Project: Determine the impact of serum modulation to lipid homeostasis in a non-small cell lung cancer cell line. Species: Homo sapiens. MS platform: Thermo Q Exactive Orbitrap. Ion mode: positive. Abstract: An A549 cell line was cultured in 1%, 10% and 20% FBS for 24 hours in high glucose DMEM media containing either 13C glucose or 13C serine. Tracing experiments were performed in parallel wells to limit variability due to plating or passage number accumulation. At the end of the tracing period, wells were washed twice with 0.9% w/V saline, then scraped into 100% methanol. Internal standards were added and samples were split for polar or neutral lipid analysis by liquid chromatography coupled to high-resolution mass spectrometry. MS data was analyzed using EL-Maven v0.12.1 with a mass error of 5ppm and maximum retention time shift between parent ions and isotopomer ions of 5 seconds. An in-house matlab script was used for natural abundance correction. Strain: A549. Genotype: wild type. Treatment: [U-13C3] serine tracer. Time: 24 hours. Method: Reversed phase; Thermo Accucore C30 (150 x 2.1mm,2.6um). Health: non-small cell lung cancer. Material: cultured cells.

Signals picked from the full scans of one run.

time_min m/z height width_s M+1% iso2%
18.28 888.441 1.6e5 35 - -
18.28 319.284 1.1e5 15 - -
18.28 591.534 1.1e5 5 - -
18.28 477.477 1.0e5 7 - -
18.28 334.185 9.7e4 3 - -
18.28 292.132 9.5e4 5 - -
18.29 966.315 3.2e5 7 - -
18.29 814.610 2.7e5 11 - -
18.29 781.574 2.3e5 5 - -
18.29 330.278 1.9e5 6 - -
18.29 343.295 1.8e5 9 - -
18.29 630.331 1.5e5 5 - -
18.29 874.630 1.5e5 7 - -
18.29 844.223 1.4e5 10 - -
18.29 783.607 1.1e5 4 - -
18.30 968.315 2.4e5 6 68 -
18.30 749.517 2.3e5 7 - -
18.30 299.200 1.3e5 5 - -
18.30 371.326 1.2e5 11 - -
18.31 721.613 5.2e5 7 - -
18.31 723.660 2.5e5 7 - -
18.31 761.218 2.2e5 18 - -
18.31 632.524 1.8e5 4 - -
18.31 777.231 1.6e5 7 - -
18.31 972.249 1.5e5 6 - -
18.31 708.685 1.1e5 3 - -
18.31 310.143 9.9e4 3 - -
18.32 861.667 4.3e5 5 52 -
18.32 762.543 3.6e5 5 57 -
18.32 390.276 2.0e5 7 - -
18.32 484.450 1.8e5 4 - -
18.32 806.544 1.6e5 5 - -
18.32 804.609 1.4e5 3 - -
18.32 512.415 1.4e5 10 - -
18.32 269.189 1.0e5 6 - -
18.32 587.550 4.1e5 5 36 -
18.32 967.316 2.9e5 6 - -
18.32 754.574 2.0e5 5 - -
18.32 698.358 1.7e5 26 - -
18.32 795.509 1.5e5 6 - -
18.32 372.318 1.1e5 12 - -
18.32 223.096 1.1e5 9 - -
18.32 587.310 9.6e4 5 - -
18.32 425.310 9.6e4 5 - -
18.33 858.597 7.8e5 6 54 -
18.33 940.680 5.4e5 6 43 -
18.33 788.497 1.5e5 5 - -
18.33 532.438 1.4e5 7 - -
18.34 760.219 4.1e5 24 - -
18.34 764.555 3.0e5 9 66 -
18.34 863.674 2.1e5 6 - -
18.34 722.616 2.0e5 6 - -
18.34 582.509 1.6e5 4 - -
18.34 372.100 1.5e5 11 - -
18.35 856.581 7.2e5 5 63 -
18.35 939.821 5.7e5 5 51 -
18.35 820.581 3.8e5 11 47 -
18.35 665.582 2.2e5 6 - -
18.35 572.488 1.6e5 5 - -
18.35 356.069 1.6e5 15 - -
18.35 850.250 1.5e5 15 - -
18.35 367.268 1.2e5 6 - -
18.35 512.378 1.2e5 5 - -
18.36 1397.014 2.2e5 3 - -
18.36 824.538 2.1e5 2 - -
18.37 429.088 4.3e5 13 - -
18.37 804.589 3.4e5 8 - -
18.37 983.256 2.5e5 7 - -
18.37 401.075 1.2e5 10 - -
18.38 759.070 7.8e5 3 - -
18.38 912.645 4.2e5 6 - -
18.38 651.144 3.9e5 5 - -
18.38 753.590 3.2e5 7 - -
18.38 801.608 3.1e5 11 - -
18.38 1125.848 3.0e5 4 - -
18.38 359.028 2.8e5 5 - -
18.38 817.568 2.5e5 9 - -
18.38 560.501 2.2e5 3 - -
18.38 243.308 2.1e5 7 - -
18.38 503.106 1.2e5 9 - -
18.39 522.514 5.9e5 7 47 -
18.39 998.682 4.6e5 10 - -
18.39 1149.849 4.5e5 6 87 -
18.39 806.605 3.2e5 7 - -
18.39 932.622 2.5e5 4 - -
18.39 757.622 2.4e5 6 - -
18.39 559.508 1.5e5 6 - -
18.40 652.145 2.8e5 6 - -
18.40 844.533 2.3e5 3 - -
18.41 906.604 6.9e5 5 51 -
18.41 1298.095 5.0e5 5 85 51
18.41 772.611 3.8e5 5 - -
18.41 913.648 3.3e5 9 - -
18.41 707.577 3.3e5 3 - -
18.41 629.550 2.2e5 5 - -
18.41 264.268 2.0e5 5 - -
18.41 552.272 1.8e5 25 - -
18.42 585.523 4.9e5 5 50 -
18.42 1149.349 3.5e5 6 - -
18.42 779.553 3.1e5 7 - -
18.42 760.316 2.9e5 6 - -
18.42 800.535 2.5e5 4 - -
18.42 454.337 2.4e5 29 - -
18.42 761.861 1.9e5 4 - -
18.43 761.148 3.3e5 7 - -
18.43 220.841 2.8e5 11 - -
18.43 844.535 2.7e5 6 - -
18.43 690.193 2.2e5 9 - -
18.43 220.060 1.8e5 10 - -
18.43 556.441 1.7e5 26 - -
18.44 220.057 5.2e5 11 - -
18.44 1140.871 5.1e5 6 - -
18.44 790.587 3.2e5 22 - -
18.44 630.331 1.4e5 6 - -
18.45 729.552 4.7e5 6 - -
18.45 999.685 3.8e5 11 - -
18.45 761.175 1.7e5 5 - -
18.45 219.282 1.4e5 10 - -
18.46 802.623 6.7e5 10 - -
18.46 1153.371 6.6e5 8 - -
18.46 780.058 3.5e5 4 - -
18.46 759.074 2.9e5 6 - -
18.46 611.538 1.4e5 6 - -
18.47 1140.368 4.6e5 7 65 -
18.47 760.021 2.7e5 9 - -
18.48 765.594 5.5e5 10 - -
18.48 791.612 3.1e5 10 - -
18.48 322.077 1.5e5 5 - -
18.49 1331.155 5.1e5 5 119 -
18.49 1153.876 3.3e5 7 - -
18.49 614.446 3.0e5 3 - -
18.49 818.567 2.9e5 8 - -
18.49 652.536 1.9e5 5 - -
18.49 271.312 1.5e5 6 - -
18.49 712.525 5.2e5 6 - -
18.49 796.075 5.0e5 11 - -
18.49 760.849 4.7e5 10 - -
18.49 570.571 3.0e5 7 - -
18.50 800.545 3.9e5 10 - -
18.50 627.533 2.0e5 6 - -
18.50 417.729 1.7e5 10 - -
18.50 202.259 1.5e5 10 - -
18.51 756.592 7.5e5 22 - -
18.51 1163.356 6.5e5 11 - -
18.51 492.440 5.6e5 10 - -
18.51 1175.360 5.2e5 8 136 -
18.51 202.257 3.8e5 12 - -
18.51 651.533 3.3e5 5 - -
18.51 876.568 3.0e5 9 - -
18.51 791.589 2.2e5 8 - -
18.51 675.507 2.1e5 8 - -
18.51 201.605 1.9e5 15 - -
18.51 552.560 1.7e5 4 - -
18.52 850.554 6.3e5 15 50 -
18.52 798.092 5.5e5 9 - -
18.52 1188.871 3.5e5 5 87 -
18.52 814.534 2.3e5 6 - -
18.52 605.550 2.2e5 6 - -
18.52 600.467 1.4e5 6 - -
18.53 786.086 3.8e5 9 - -
18.53 790.567 2.6e5 6 - -
18.53 593.559 2.2e5 8 - -
18.54 694.529 5.1e5 7 - -
18.54 783.635 4.4e5 12 - -
18.54 1190.383 3.3e5 2 - -
18.54 723.509 2.1e5 5 - -
18.54 338.216 1.4e5 6 - -
18.55 807.572 2.1e5 12 - -
18.55 607.390 2.0e5 14 - -
18.55 484.347 1.8e5 9 - -
18.55 888.441 1.7e5 17 - -
18.55 690.544 1.6e5 10 - -
18.55 201.607 1.0e5 7 - -
18.56 801.328 4.9e5 5 - -
18.56 798.253 4.8e5 5 - -
18.56 820.581 3.6e5 21 - -
18.56 800.546 2.3e5 9 - -
18.56 493.443 2.1e5 11 - -
18.56 760.861 1.9e5 7 - -
18.56 546.524 1.4e5 2 - -
18.56 299.199 1.2e5 4 - -
18.56 503.107 1.2e5 4 - -
18.57 624.235 5.0e5 7 - -
18.57 559.423 2.6e5 6 - -
18.57 626.232 2.0e5 6 - -
18.57 505.508 1.2e5 5 - -
18.58 882.604 6.1e5 7 56 40
18.58 757.593 3.9e5 15 - -
18.58 1189.880 3.0e5 7 - -
18.58 501.382 2.0e5 22 - -
18.58 695.530 2.0e5 5 - -
18.58 1147.325 1.6e5 9 - -
18.58 781.557 1.6e5 6 - -
18.58 1144.352 1.6e5 5 - -
18.58 1201.875 1.3e5 5 - -
18.58 425.310 1.2e5 7 - -
18.59 797.084 4.0e5 7 - -
18.59 761.220 3.8e5 6 - -
18.59 704.211 2.0e5 5 - -
18.59 319.284 1.2e5 11 - -
18.60 625.236 2.5e5 9 - -
18.60 743.531 2.4e5 6 - -
18.61 859.601 3.7e5 16 - -
18.61 784.642 1.8e5 5 - -
18.61 620.565 1.7e5 6 - -
18.61 1148.327 1.7e5 5 - -
18.61 804.491 1.5e5 10 - -
18.61 419.315 1.4e5 10 - -
18.61 367.268 1.4e5 9 - -
18.62 806.605 4.7e5 14 55 -
18.62 848.555 4.2e5 9 59 -
18.62 810.093 4.0e5 6 - -
18.62 861.669 3.8e5 9 - -
18.62 704.576 2.4e5 12 - -
18.62 585.523 1.8e5 9 - -
18.62 610.527 1.5e5 5 - -
18.63 788.516 3.8e5 5 45 -
18.63 707.541 2.6e5 27 - -
18.63 802.571 2.3e5 7 - -
18.63 1146.325 2.2e5 4 - -
18.63 840.625 1.8e5 9 - -
18.63 956.847 1.7e5 4 - -
18.63 847.637 1.6e5 12 - -
18.63 816.585 1.4e5 4 - -
18.63 1164.285 1.3e5 5 - -
18.63 549.534 1.3e5 5 - -
18.64 772.522 6.7e5 7 47 -
18.64 858.598 6.4e5 14 - -
18.64 742.525 5.9e5 7 - -
18.64 709.513 1.5e5 3 - -
18.64 557.408 1.5e5 22 - -
18.64 749.529 1.5e5 9 - -
18.64 600.467 1.5e5 28 - -
18.65 782.509 2.5e5 5 - -
18.65 863.675 2.1e5 6 - -
18.65 496.275 1.2e5 7 - -
18.65 700.573 1.1e5 7 - -
18.66 772.610 7.2e5 13 - -
18.66 609.523 3.3e5 6 - -
18.66 822.624 2.6e5 11 - -
18.66 846.635 2.4e5 9 - -
18.66 723.509 9.9e4 4 - -
18.66 481.443 8.8e4 2 - -
18.67 862.670 2.1e5 7 - -
18.67 670.242 9.0e4 5 - -
18.67 705.589 1.6e5 10 - -
18.67 512.379 1.4e5 9 - -
18.67 892.541 1.2e5 9 - -
18.68 765.563 3.9e5 9 - -
18.68 972.249 1.3e5 54 - -
18.68 721.583 1.1e5 8 - -
18.68 656.544 1.1e5 4 - -
18.69 806.508 3.2e5 7 - -
18.69 744.206 2.8e5 10 - -
18.69 666.637 2.7e5 7 51 -
18.69 745.208 2.3e5 8 59 -
18.69 443.341 1.4e5 39 - -
18.70 696.650 7.4e5 7 41 -
18.70 605.551 6.1e5 9 45 -
18.70 714.541 5.7e5 8 51 -
18.70 521.503 5.6e5 23 - -
18.70 299.200 1.2e5 5 - -
18.71 821.585 2.5e5 12 - -
18.71 597.524 2.0e5 5 - -
18.71 372.318 1.6e5 17 - -
18.71 670.562 9.7e4 3 - -
18.72 807.509 2.2e5 6 82 -
18.72 603.510 1.6e5 4 - -
18.72 1006.651 1.5e5 5 - -
18.72 654.553 1.5e5 5 - -
18.72 716.200 1.4e5 15 - -
18.72 1008.659 1.3e5 4 - -
18.73 686.555 2.5e5 13 - -
18.73 835.238 1.9e5 6 - -
18.73 816.626 1.8e5 9 - -
18.73 906.672 1.3e5 9 - -
18.73 512.415 1.3e5 19 - -
18.74 542.541 4.4e5 5 35 -
18.74 688.199 4.4e5 26 - -
18.74 778.613 1.5e5 11 - -
18.74 1378.324 1.4e5 4 - -
18.74 817.555 1.4e5 6 - -
18.74 766.647 1.3e5 6 - -
18.74 538.163 1.2e5 27 - -
18.74 773.613 1.2e5 8 - -
18.74 1146.324 1.1e5 7 - -
18.74 708.545 9.8e4 9 - -
18.74 598.526 9.5e4 5 - -
18.75 764.559 5.7e5 11 - -
18.75 812.516 5.4e5 10 44 69
18.75 828.641 4.3e5 9 - -
18.75 1041.335 2.9e5 6 102 81
18.75 522.507 2.6e5 21 - -
18.75 712.606 2.3e5 6 - -
18.75 341.304 2.1e5 10 - -
18.75 809.623 1.8e5 11 - -
18.75 399.250 1.4e5 30 - -
18.75 798.584 1.4e5 6 - -
18.75 292.133 1.3e5 6 - -
18.76 653.549 2.2e5 9 - -
18.76 275.258 1.2e5 13 - -
18.76 419.315 1.2e5 9 - -
18.76 1100.273 1.1e5 11 - -
18.77 816.549 2.9e5 13 - -
18.77 1040.334 2.6e5 6 - -
18.77 709.514 1.5e5 11 - -
18.77 737.636 1.3e5 4 - -
18.77 552.273 1.3e5 11 - -
18.77 925.270 1.1e5 3 - -
18.77 778.232 1.1e5 10 - -
18.77 493.472 9.1e4 7 - -
18.78 741.526 2.3e5 8 - -
18.78 848.557 1.4e5 7 - -
18.78 815.525 1.3e5 8 - -
18.79 850.554 1.3e5 8 - -
18.79 846.597 1.3e5 11 - -
18.79 805.358 9.6e4 4 - -
18.80 851.629 4.7e5 10 52 -
18.80 765.643 4.3e5 9 - -
18.80 808.619 3.8e5 14 - -
18.80 815.552 2.5e5 16 - -
18.80 717.563 1.4e5 18 - -
18.80 755.606 1.3e5 7 - -
18.80 844.621 1.2e5 16 64 -
18.80 924.269 1.1e5 6 - -
18.80 687.560 1.1e5 9 - -
18.80 481.443 1.0e5 9 - -
18.80 484.348 1.0e5 12 - -
18.80 538.145 9.3e4 9 - -
18.80 670.562 9.3e4 9 - -
18.81 332.320 6.2e5 5 22 -
18.81 603.570 1.7e5 6 - -
18.81 574.534 1.7e5 4 - -
18.81 209.081 1.4e5 10 - -
18.81 876.568 1.2e5 6 - -
18.81 866.540 1.2e5 12 - -
18.81 759.639 1.2e5 14 - -
18.81 391.284 1.0e5 7 - -
18.82 288.258 3.1e5 6 - -
18.82 788.516 2.4e5 8 53 -
18.82 559.517 1.5e5 9 - -
18.82 804.589 1.1e5 6 - -
18.82 496.275 1.0e5 4 - -
18.82 645.272 9.9e4 7 - -
18.83 708.511 2.6e5 46 - -
18.83 596.469 2.3e5 6 41 -
18.83 806.569 2.0e5 22 - -
18.83 696.686 1.1e5 6 - -
18.83 604.348 8.7e4 4 - -
18.84 1056.274 2.8e5 12 96 77
18.84 755.540 1.2e5 5 - -
18.84 301.179 8.8e4 5 - -
18.85 784.573 3.3e5 11 - -
18.85 867.544 1.3e5 8 - -
18.85 282.279 1.2e5 4 - -
18.85 1147.325 1.0e5 11 - -
18.85 318.191 9.1e4 10 - -
18.86 326.129 1.3e5 29 - -
18.86 287.079 1.1e5 7 - -
18.86 804.491 8.8e4 6 - -
18.87 840.587 1.3e5 6 - -
18.87 634.540 1.2e5 4 - -
18.87 552.535 1.1e5 3 - -
18.87 629.551 1.0e5 6 - -
18.87 771.637 2.1e5 6 45 -
18.87 796.523 1.9e5 10 - -
18.87 690.544 1.2e5 14 - -
18.87 450.233 1.2e5 9 - -
18.88 748.528 4.6e5 7 51 -
18.88 663.496 3.0e5 6 37 -
18.88 848.613 2.4e5 10 65 -
18.88 746.626 2.3e5 7 - -
18.88 685.436 1.6e5 20 - -
18.88 356.069 1.6e5 32 - -
18.88 322.175 1.3e5 28 - -
18.88 333.299 1.3e5 35 - -
18.88 679.469 1.1e5 2 - -
18.88 840.525 9.0e4 9 - -
18.89 611.539 2.0e5 7 - -
18.89 876.647 1.4e5 23 - -
18.90 553.368 3.2e5 8 37 -
18.90 585.523 1.5e5 5 - -
18.91 560.471 5.5e5 9 31 -
18.91 747.629 1.3e5 5 - -
18.91 481.157 1.1e5 7 - -
18.91 563.551 9.9e4 3 - -
18.91 290.159 9.7e4 6 - -
18.92 684.556 6.7e5 6 53 -
18.92 350.326 1.3e5 17 - -
18.92 541.538 1.2e5 4 - -
18.92 824.642 1.1e5 6 - -
18.92 802.576 9.5e4 3 - -
18.93 820.522 2.2e5 5 45 -
18.93 1263.829 1.4e5 6 76 -
18.93 864.569 1.4e5 8 - -
18.93 789.575 1.2e5 6 - -
18.93 804.552 1.2e5 3 - -
18.93 269.069 9.9e4 6 - -
18.93 981.278 9.1e4 5 - -
18.94 860.614 5.4e5 11 57 -
